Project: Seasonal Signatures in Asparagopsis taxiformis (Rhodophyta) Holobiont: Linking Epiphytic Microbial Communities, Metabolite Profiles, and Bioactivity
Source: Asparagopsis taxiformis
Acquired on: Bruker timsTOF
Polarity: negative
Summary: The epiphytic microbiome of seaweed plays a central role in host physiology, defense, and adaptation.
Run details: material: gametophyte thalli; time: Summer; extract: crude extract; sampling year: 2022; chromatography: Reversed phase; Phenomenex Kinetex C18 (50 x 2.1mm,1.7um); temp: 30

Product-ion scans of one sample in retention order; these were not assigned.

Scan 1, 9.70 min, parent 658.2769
126.9046:100

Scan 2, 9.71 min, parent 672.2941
126.9047:100 108.0625:11 428.2383:11 284.2530:8 449.2484:8 414.0945:8

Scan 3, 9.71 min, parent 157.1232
157.1263:100

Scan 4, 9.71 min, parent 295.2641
295.2642:100 220.1469:2

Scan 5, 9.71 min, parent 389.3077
329.2887:100

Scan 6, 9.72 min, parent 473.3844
473.3813:100 219.0880:21 178.9455:16 387.2743:15

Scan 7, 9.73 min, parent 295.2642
295.2641:100

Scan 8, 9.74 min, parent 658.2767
126.9046:100 611.3208:11

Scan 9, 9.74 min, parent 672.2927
126.9051:100 284.2583:13 428.2387:7 488.2600:6

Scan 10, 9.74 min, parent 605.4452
605.4421:100 126.9056:46 363.2220:33 255.2337:21 257.2105:19 241.2174:18

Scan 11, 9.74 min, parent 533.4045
473.3848:100 474.3859:25 126.9033:7 475.3896:7 219.0867:5

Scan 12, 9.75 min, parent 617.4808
531.3721:100 601.4496:97 363.1859:68 532.3713:47 602.4565:25 617.4777:23 602.4421:22 603.4430:22 364.1834:20 365.1898:17
